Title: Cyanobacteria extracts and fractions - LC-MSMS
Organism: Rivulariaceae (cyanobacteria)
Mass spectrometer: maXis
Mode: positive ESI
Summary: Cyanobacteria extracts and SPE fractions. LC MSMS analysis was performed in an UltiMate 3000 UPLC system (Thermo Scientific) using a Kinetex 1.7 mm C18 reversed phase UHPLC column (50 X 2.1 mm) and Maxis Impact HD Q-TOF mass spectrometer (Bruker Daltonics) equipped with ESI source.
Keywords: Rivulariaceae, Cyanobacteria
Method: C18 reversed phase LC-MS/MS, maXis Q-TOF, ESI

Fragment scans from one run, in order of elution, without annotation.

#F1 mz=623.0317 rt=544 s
Strong (>25%): 477.9840 540.0032 623.0316. Weak (<25%): 331.9426 393.9630 413.9706 415.9659 455.9818 475.9894 558.0154.

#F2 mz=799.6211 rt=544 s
Strong (>25%): 797.2056 799.6201. Weak (<25%): 285.2289 299.0468 355.0583 359.0197 495.4327 781.6066 795.8635 796.2067.

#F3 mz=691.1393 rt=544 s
Strong (>25%): 689.5091 691.1386. Weak (<25%): 223.0450 299.0489 300.0507 301.0469 355.0614 356.0611 357.0580 435.2787.

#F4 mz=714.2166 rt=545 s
Strong (>25%): 223.0453 299.0479 355.0604 356.0569 371.0915 429.0817 650.4388 711.1690 711.4930 712.4937.

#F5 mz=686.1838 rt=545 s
Strong (>25%): 223.0457 225.0251 281.0368 299.0493 355.0602 356.0609. Weak (<25%): 284.9958 300.0501 371.0917 429.0826.

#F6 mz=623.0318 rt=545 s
Strong (>25%): 477.9849 540.0032 558.0141 620.5232 623.0315. Weak (<25%): 393.9629 413.9703 415.9656 455.9837 475.9903.

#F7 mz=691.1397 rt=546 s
Strong (>25%): 691.1392. Weak (<25%): 223.0459 225.0316 299.0498 300.0497 301.0471 355.0607 356.0608 357.0587 689.5087.

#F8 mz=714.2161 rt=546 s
Strong (>25%): 223.0449 299.0500 355.0602 356.0616 359.0206 371.0919 429.0820. Weak (<25%): 237.0633 284.9956 357.0591.

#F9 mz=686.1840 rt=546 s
Strong (>25%): 223.0456 225.0257 281.0375 299.0495 355.0604 356.0612. Weak (<25%): 284.9958 300.0502 357.0588 429.0831.

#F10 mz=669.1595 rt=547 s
Strong (>25%): 223.0455 225.0250 284.9961 299.0489 355.0606 356.0611 359.0194. Weak (<25%): 281.0373 300.0497 357.0588.

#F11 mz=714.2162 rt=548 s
Strong (>25%): 237.0625 299.0491 355.0605 356.0608 359.0195 429.0827. Weak (<25%): 223.0457 284.9961 341.0080 371.0927.

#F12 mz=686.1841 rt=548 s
Strong (>25%): 223.0458 225.0256 281.0373 299.0494 355.0602 356.0612. Weak (<25%): 284.9964 300.0499 359.0192 429.0822.

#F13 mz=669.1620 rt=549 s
Strong (>25%): 225.0252 239.0782 284.9962 299.0489 341.0079 355.0601 359.0193 360.0195 429.0829. Weak (<25%): 149.0196.

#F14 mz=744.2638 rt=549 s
Strong (>25%): 237.0625 238.0641 299.0487 355.0613 359.0187. Weak (<25%): 163.0368 181.0488 239.0719 281.0381 300.0500.

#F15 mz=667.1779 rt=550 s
Strong (>25%): 225.0254 341.0079 355.0605 359.0196 360.0198 429.0829. Weak (<25%): 149.0196 239.0785 284.9964 361.0177.

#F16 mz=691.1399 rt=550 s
Strong (>25%): 689.5087 691.1385. Weak (<25%): 223.0457 225.0279 299.0490 301.0480 355.0602 356.0607 357.0580 435.2788.

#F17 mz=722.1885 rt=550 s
Strong (>25%): 357.0590 722.1880. Weak (<25%): 237.0627 238.0635 239.0611 355.0604 356.0617 358.0587 359.0199 361.0179.

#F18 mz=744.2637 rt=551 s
Strong (>25%): 237.0623 238.0630 299.0490 355.0591. Weak (<25%): 149.0204 163.0369 167.0327 239.0716 300.0485 359.0195.

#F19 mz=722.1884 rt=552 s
Strong (>25%): 237.0620 357.0586 722.1873. Weak (<25%): 238.0635 239.0614 355.0602 356.0611 358.0593 359.0189 361.0177.

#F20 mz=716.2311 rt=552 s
Strong (>25%): 237.0624 284.9958 299.0491 355.0604 356.0617 359.0192 429.0824. Weak (<25%): 223.0457 238.0636 371.0926.

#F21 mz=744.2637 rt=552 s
Strong (>25%): 149.0196 167.0327 225.0259 237.0617 239.0787 281.0384 299.0493 300.0497 359.0197 415.0291.

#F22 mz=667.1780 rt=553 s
Strong (>25%): 225.0252 280.2499 308.2467 341.0088 355.0603 359.0194 360.0205 429.0830. Weak (<25%): 284.9971 299.0501.

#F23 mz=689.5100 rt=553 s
Strong (>25%): 689.5098. Weak (<25%): 223.0450 225.0278 284.9955 299.0503 355.0609 356.0601 357.0573 435.2776 602.4758.

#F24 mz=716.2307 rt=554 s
Strong (>25%): 237.0625 284.9965 299.0494 355.0600 356.0610 359.0192 429.0822. Weak (<25%): 223.0458 341.0074 371.0925.

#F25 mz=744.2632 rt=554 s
Strong (>25%): 167.0310 237.0632 239.0783 281.0380 299.0496 300.0483 344.9671 355.0589 359.0199 415.0328.

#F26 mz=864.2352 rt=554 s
Strong (>25%): 237.0611 299.0495 355.0605 359.0176 429.0813 559.2804 627.2792 637.4803 638.4837. Weak (<25%): 223.0453.

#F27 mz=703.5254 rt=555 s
Strong (>25%): 703.5251. Weak (<25%): 223.0468 299.0483 308.2462 355.0600 359.0187 435.2799 616.4930 636.4293 700.4979.

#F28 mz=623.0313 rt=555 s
Strong (>25%): 477.9859 540.0035 558.0147 623.0316. Weak (<25%): 393.9629 413.9712 415.9633 455.9821 475.9888 541.0072.

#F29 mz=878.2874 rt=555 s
Strong (>25%): 299.0494 355.0596 357.0585 359.0433 371.0927 433.0710 467.0973 541.1189 542.1183 543.1169.

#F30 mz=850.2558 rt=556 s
Strong (>25%): 299.0493 355.0605 356.0613 359.0192 371.0926 429.0825. Weak (<25%): 223.0455 284.9957 357.0584 372.0930.

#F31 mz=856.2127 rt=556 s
Strong (>25%): 355.0608 357.0586 856.2121. Weak (<25%): 223.0458 299.0500 356.0612 358.0583 359.0190 361.0176 373.0904.

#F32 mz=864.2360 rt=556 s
Strong (>25%): 299.0484 355.0599 637.4824 860.2083 861.2072 862.2055. Weak (<25%): 237.0617 356.0619 359.0199 638.4832.

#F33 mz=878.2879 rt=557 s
Strong (>25%): 299.0491 355.0604 356.0618 357.0590 359.0467 433.0699 467.0996 541.1194 542.1190 543.1181.

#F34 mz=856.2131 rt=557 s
Strong (>25%): 856.2128. Weak (<25%): 299.0504 355.0609 356.0616 357.0590 358.0593 359.0199 361.0177 371.0926 373.0906.

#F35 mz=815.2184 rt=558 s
Strong (>25%): 239.0781 299.0492 355.0606 356.0609. Weak (<25%): 149.0196 221.0664 281.0374 284.9964 357.0586 359.0196.

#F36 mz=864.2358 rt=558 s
Strong (>25%): 355.0600 637.4809 860.2068 861.2070 862.2045. Weak (<25%): 223.0458 225.0268 299.0487 356.0624 638.4869.

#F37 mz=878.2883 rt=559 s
Strong (>25%): 239.0784 299.0496 355.0605 356.0617 357.0588 359.0206 359.0453 467.0984 541.1191 542.1198.

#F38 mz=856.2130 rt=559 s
Strong (>25%): 357.0591 856.2128. Weak (<25%): 299.0501 301.0476 355.0605 356.0613 358.0595 359.0197 361.0179 373.0900.

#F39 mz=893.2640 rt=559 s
Strong (>25%): 299.0492 355.0608 356.0612 359.0198. Weak (<25%): 223.0454 239.0777 284.9966 357.0588 371.0924 429.0832.

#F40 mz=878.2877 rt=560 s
Strong (>25%): 299.0487 355.0607 356.0600 359.0438 433.0706 467.0974 541.1189 542.1199 543.1181. Weak (<25%): 357.0580.

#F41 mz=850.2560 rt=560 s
Strong (>25%): 299.0491 355.0606 356.0611 359.0192 371.0923. Weak (<25%): 223.0455 284.9965 357.0585 372.0933 429.0827.

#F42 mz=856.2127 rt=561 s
Strong (>25%): 355.0605 357.0585 856.2120. Weak (<25%): 223.0459 299.0503 356.0615 358.0590 359.0194 361.0166 373.0909.

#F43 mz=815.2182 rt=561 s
Strong (>25%): 239.0781 299.0496 355.0603 356.0610 359.0189. Weak (<25%): 167.0316 225.0244 281.0373 284.9965 357.0591.

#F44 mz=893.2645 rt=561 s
Strong (>25%): 299.0499 355.0605 356.0629 359.0184. Weak (<25%): 223.0448 239.0797 284.9961 357.0593 371.0922 429.0814.

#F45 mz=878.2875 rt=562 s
Strong (>25%): 299.0488 355.0599 356.0618 359.0214 359.0461 433.0708 467.0976 541.1174 542.1198 543.1173.

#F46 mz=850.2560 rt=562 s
Strong (>25%): 299.0493 355.0602 356.0611 359.0195 371.0924. Weak (<25%): 223.0458 284.9957 357.0584 372.0928 429.0823.

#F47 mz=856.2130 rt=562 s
Strong (>25%): 355.0602 356.0610 357.0581 856.2110. Weak (<25%): 299.0498 358.0581 359.0193 361.0178 373.0897 431.0801.

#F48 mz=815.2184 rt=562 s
Strong (>25%): 167.0318 239.0785 299.0486 355.0605 356.0605 359.0187. Weak (<25%): 149.0200 225.0247 284.9955 357.0587.

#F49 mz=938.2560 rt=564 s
Strong (>25%): 223.0471 237.0634 299.0504 355.0635 356.0612 359.0192 371.0901 429.0841 855.2108. Weak (<25%): 415.0249.

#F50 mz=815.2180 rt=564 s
Strong (>25%): 149.0198 167.0319 221.0662 239.0783 284.9955 299.0487 355.0608 356.0610 359.0190 534.9666.

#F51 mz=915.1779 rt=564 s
Strong (>25%): 855.2112 856.2130 857.2102 915.1780. Weak (<25%): 299.0492 355.0601 356.0607 415.0312 858.2106 859.2020.

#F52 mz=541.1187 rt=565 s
Strong (>25%): 541.1185. Weak (<25%): 149.0201 167.0325 283.0348 299.0487 300.0506 301.0475 302.0490 346.9648 417.0283.

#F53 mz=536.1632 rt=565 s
Strong (>25%): 149.0194 167.0328 281.0375 299.0491 300.0500. Weak (<25%): 147.0409 239.0778 301.0474 344.9662 415.0302.

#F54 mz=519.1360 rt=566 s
Strong (>25%): 149.0193 281.0379 299.0488 300.0491. Weak (<25%): 167.0321 223.0447 225.0249 301.0473 344.9647 415.0309.

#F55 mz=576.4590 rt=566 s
Strong (>25%): 281.0385 299.0497 326.2577 576.4581. Weak (<25%): 147.0394 149.0214 167.0317 300.0531 344.9673 415.0282.

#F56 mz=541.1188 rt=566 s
Strong (>25%): 541.1183. Weak (<25%): 149.0192 167.0325 283.0369 299.0499 300.0503 301.0462 302.0471 346.9637 417.0268.

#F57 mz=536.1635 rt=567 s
Strong (>25%): 149.0194 167.0321 281.0371 299.0489 300.0490. Weak (<25%): 147.0400 301.0472 344.9661 359.0193 415.0292.

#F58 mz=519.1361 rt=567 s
Strong (>25%): 149.0198 167.0318 281.0377 299.0484 300.0483 344.9668. Weak (<25%): 225.0258 239.0779 301.0475 345.9668.

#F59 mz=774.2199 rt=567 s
Strong (>25%): 284.9960 299.0503 355.0606 359.0179 371.0932. Weak (<25%): 223.0447 281.0382 356.0605 429.0837 549.4468.

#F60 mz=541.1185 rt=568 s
Strong (>25%): 541.1185. Weak (<25%): 149.0196 167.0314 282.0394 283.0351 299.0495 300.0489 301.0464 302.0475 417.0310.

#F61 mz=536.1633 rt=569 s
Strong (>25%): 149.0196 167.0328 281.0373 299.0494. Weak (<25%): 147.0409 300.0511 301.0456 344.9661 359.0201 415.0307.

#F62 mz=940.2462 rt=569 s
Strong (>25%): 149.0182 237.0622 299.0490 355.0604 356.0618 359.0204 371.0928 429.0844 430.0831 594.9362.

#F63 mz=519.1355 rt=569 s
Strong (>25%): 225.0241 281.0357 299.0496. Weak (<25%): 147.0399 149.0195 167.0328 282.0350 300.0479 301.0487 344.9673.

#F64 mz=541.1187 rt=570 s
Strong (>25%): 541.1185. Weak (<25%): 149.0201 167.0323 282.0390 283.0332 299.0507 300.0478 301.0491 302.0439 346.9643.

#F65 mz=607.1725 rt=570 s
Strong (>25%): 149.0195 163.0367 167.0322 181.0495 225.0247 237.0622 299.0486 311.0860. Weak (<25%): 238.0632 281.0365.

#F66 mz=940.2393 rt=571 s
Strong (>25%): 237.0616 299.0498 355.0595 356.0598 429.0823. Weak (<25%): 167.0328 223.0472 357.0629 359.0196 430.0806.

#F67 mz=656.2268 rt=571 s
Strong (>25%): 237.0624. Weak (<25%): 163.0372 181.0494 223.0457 238.0632 239.0604 240.0603 299.0488 311.0871 312.0868.

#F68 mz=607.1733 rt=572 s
Strong (>25%): 149.0197 163.0368 167.0323 181.0496 225.0251 237.0619 238.0634 299.0498 311.0870. Weak (<25%): 281.0374.

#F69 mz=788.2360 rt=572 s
Strong (>25%): 223.0473 299.0485 355.0610 356.0621 371.0935 429.0834 785.1879 786.1945. Weak (<25%): 357.0581 788.2349.

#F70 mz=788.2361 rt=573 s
Strong (>25%): 223.0455 299.0492 355.0611 356.0614 371.0921. Weak (<25%): 284.9960 357.0598 372.0947 429.0823 788.2342.

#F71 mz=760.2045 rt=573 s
Strong (>25%): 223.0455 299.0495 355.0603 356.0612 371.0919. Weak (<25%): 225.0259 281.0371 284.9964 357.0584 429.0831.

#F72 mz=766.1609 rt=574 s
Strong (>25%): 766.1602. Weak (<25%): 223.0462 225.0417 299.0504 300.0506 301.0479 355.0610 356.0612 357.0583 358.0590.

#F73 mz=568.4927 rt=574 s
Strong (>25%): 233.2093 251.2209 326.2584. Weak (<25%): 76.0034 121.0723 135.0902 149.1062 280.2496 327.2609 344.2696.

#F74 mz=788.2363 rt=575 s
Strong (>25%): 223.0457 237.0621 299.0488 355.0611 356.0612 359.0194 371.0922. Weak (<25%): 284.9972 357.0575 429.0840.

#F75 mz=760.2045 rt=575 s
Strong (>25%): 223.0457 299.0494 355.0605 356.0610 371.0923. Weak (<25%): 225.0258 281.0373 284.9962 357.0588 429.0824.

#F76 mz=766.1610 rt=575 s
Strong (>25%): 766.1607. Weak (<25%): 223.0454 225.0408 299.0502 300.0503 301.0478 355.0601 356.0611 357.0596 358.0590.

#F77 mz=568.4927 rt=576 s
Strong (>25%): 326.2583. Weak (<25%): 76.0028 97.0693 121.0722 135.0896 233.2093 251.2189 280.2480 327.2614 344.2686.

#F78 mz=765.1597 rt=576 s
Strong (>25%): 765.1594. Weak (<25%): 223.0453 225.0358 299.0495 300.0501 301.0479 355.0602 356.0611 357.0591 373.0900.

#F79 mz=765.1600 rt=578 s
Strong (>25%): 765.1588. Weak (<25%): 223.0450 225.0389 299.0502 300.0501 301.0464 355.0596 356.0606 357.0581 373.0916.

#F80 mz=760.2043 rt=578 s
Strong (>25%): 223.0451 299.0495 355.0598 356.0598 371.0927. Weak (<25%): 225.0258 281.0381 284.9955 357.0585 429.0820.

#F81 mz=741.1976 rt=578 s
Strong (>25%): 149.0196 167.0321 239.0778 281.0372 299.0489 300.0497 359.0194 415.0297. Weak (<25%): 225.0251 355.0604.

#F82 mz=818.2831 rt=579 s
Strong (>25%): 237.0621 238.0632 239.0719. Weak (<25%): 163.0363 181.0488 225.0238 299.0473 311.0860 312.0868 355.0605.

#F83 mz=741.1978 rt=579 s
Strong (>25%): 149.0194 167.0321 239.0782 281.0375 299.0490 300.0498 359.0190. Weak (<25%): 225.0251 355.0598 415.0304.

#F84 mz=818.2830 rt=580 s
Strong (>25%): 237.0625 238.0630 299.0476 311.0856 355.0591. Weak (<25%): 163.0374 225.0247 239.0722 356.0592 359.0187.

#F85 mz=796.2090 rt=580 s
Strong (>25%): 237.0624 238.0627 239.0606 299.0490 355.0602 356.0611 357.0582 358.0586 361.0170 796.2069.

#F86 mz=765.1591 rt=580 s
Strong (>25%): 765.1595. Weak (<25%): 223.0449 224.0461 225.0367 299.0496 300.0518 301.0486 355.0599 356.0617 357.0583.

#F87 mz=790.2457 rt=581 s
Strong (>25%): 237.0625 299.0490 355.0603 356.0612 359.0196 371.0922 429.0822. Weak (<25%): 223.0453 238.0632 284.9961.

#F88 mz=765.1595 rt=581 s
Strong (>25%): 765.1587. Weak (<25%): 223.0455 225.0362 299.0499 300.0503 301.0471 355.0605 356.0603 357.0592 431.0803.

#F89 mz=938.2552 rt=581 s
Strong (>25%): 237.0623 299.0469 355.0598 359.0179 429.0809 938.2520. Weak (<25%): 167.0328 239.0795 356.0607 415.0290.

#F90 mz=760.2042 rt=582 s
Strong (>25%): 223.0458 225.0265 299.0497 355.0610 356.0608 371.0910. Weak (<25%): 281.0363 284.9973 300.0494 357.0571.

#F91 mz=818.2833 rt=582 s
Strong (>25%): 237.0597 239.0771 299.0499 355.0601 537.2996 538.3032 643.5228 815.5302 816.5340. Weak (<25%): 339.2809.

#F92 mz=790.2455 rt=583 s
Strong (>25%): 237.0621 299.0488 355.0602 356.0607 359.0190 371.0920 429.0827. Weak (<25%): 223.0458 284.9966 357.0571.

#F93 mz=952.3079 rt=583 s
Strong (>25%): 355.0606 429.0831 433.0686 467.0972 541.1182 542.1202 543.1176. Weak (<25%): 299.0493 356.0602 359.0204.

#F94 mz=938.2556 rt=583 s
Strong (>25%): 223.0441 239.0784 299.0483 355.0605 356.0625 359.0187 429.0804 934.2263 935.2278 936.2206.

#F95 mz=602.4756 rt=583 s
Strong (>25%): 602.4746. Weak (<25%): 237.0643 348.2396 362.2576 363.2645.

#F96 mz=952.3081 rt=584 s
Strong (>25%): 355.0607 433.0697 467.0982 541.1182 542.1195 543.1176. Weak (<25%): 239.0770 299.0499 356.0609 429.0825.

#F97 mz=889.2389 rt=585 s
Strong (>25%): 221.0659 225.0247 239.0783 299.0492 341.0076 355.0604 356.0609 359.0196 429.0822 430.0840.

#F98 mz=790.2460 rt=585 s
Strong (>25%): 237.0620 238.0637 299.0499 355.0604 356.0632 359.0203 371.0941 429.0822 563.4615. Weak (<25%): 341.0083.

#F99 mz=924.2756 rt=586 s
Strong (>25%): 299.0492 355.0602 356.0610 359.0191 371.0923 429.0824. Weak (<25%): 223.0456 284.9962 357.0584 372.0930.

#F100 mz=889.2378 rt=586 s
Strong (>25%): 221.0660 225.0243 239.0779 299.0491 341.0075 355.0598 356.0605 359.0192 360.0190 429.0823.

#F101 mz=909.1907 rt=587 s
Strong (>25%): 149.0202 167.0313 239.0762 299.0471 355.0608 474.9943 594.9341 595.9324 608.9886 609.9908.

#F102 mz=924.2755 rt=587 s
Strong (>25%): 299.0489 355.0601 356.0609 359.0190 371.0919 429.0819. Weak (<25%): 223.0455 284.9961 357.0583 372.0931.

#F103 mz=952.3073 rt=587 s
Strong (>25%): 355.0602 433.0676 467.0961 541.1182 542.1214 543.1164. Weak (<25%): 299.0476 359.0198 429.0817 615.1401.

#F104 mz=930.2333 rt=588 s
Strong (>25%): 299.0492 355.0604 356.0611 357.0587 359.0190 361.0172 371.0922 373.0889 431.0800 930.2320.

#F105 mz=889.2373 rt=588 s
Strong (>25%): 221.0652 225.0254 239.0775 299.0487 355.0601 356.0599 359.0175 429.0805. Weak (<25%): 149.0197 284.9957.

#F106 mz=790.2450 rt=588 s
Strong (>25%): 237.0625 299.0504 300.0492 355.0607 356.0618 359.0199 371.0923 429.0841 563.4623 564.4645.

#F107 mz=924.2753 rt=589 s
Strong (>25%): 299.0490 355.0604 356.0612 359.0195 371.0925 429.0825. Weak (<25%): 223.0455 284.9958 357.0577 372.0926.

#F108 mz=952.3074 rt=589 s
Strong (>25%): 299.0491 355.0609 433.0692 467.0971 541.1187 542.1168 543.1164. Weak (<25%): 239.0775 356.0617 615.1418.

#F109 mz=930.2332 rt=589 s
Strong (>25%): 299.0496 355.0602 356.0613 357.0580 431.0801 930.2305. Weak (<25%): 358.0586 359.0198 360.0215 361.0186.

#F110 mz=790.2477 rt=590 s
Strong (>25%): 237.0627 299.0497 355.0610 356.0606 359.0192 371.0907 429.0817 563.4611 564.4669. Weak (<25%): 357.0592.

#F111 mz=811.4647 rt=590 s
Strong (>25%): 811.4651. Weak (<25%): 149.0177 299.0466 355.0592 555.2230 556.2192 583.2532 584.2615 585.2562 589.4798.

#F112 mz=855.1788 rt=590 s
Strong (>25%): 355.0613 855.1752. Weak (<25%): 223.0460 299.0485 356.0604 357.0587 358.0577 359.0229 361.0168 373.0902.

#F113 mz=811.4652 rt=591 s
Strong (>25%): 811.4645. Weak (<25%): 239.0763 270.9712 355.0604 555.2183 583.2496 584.2545 585.2576 589.4806 590.4833.

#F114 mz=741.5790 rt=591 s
Strong (>25%): 741.5784. Weak (<25%): 149.0193 167.0330 239.0774 299.0497 459.3148 460.3186 613.5164 696.5520 724.5531.

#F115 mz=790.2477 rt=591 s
Strong (>25%): 237.0622 299.0491 355.0599 356.0597 359.0196 371.0917 429.0819 563.4622 564.4662. Weak (<25%): 284.9959.

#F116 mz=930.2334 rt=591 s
Strong (>25%): 299.0485 355.0599 356.0609 357.0589 358.0610 359.0194 361.0166 371.0923 431.0798 930.2317.

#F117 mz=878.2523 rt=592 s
Strong (>25%): 149.0191 239.0786 299.0480 355.0615 519.0999 811.4674 812.4664 878.2513. Weak (<25%): 167.0322 594.9357.

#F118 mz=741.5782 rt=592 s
Strong (>25%): 741.5781. Weak (<25%): 149.0205 167.0323 299.0482 459.3144 460.3181 460.9466 613.5204 724.5488 725.5540.
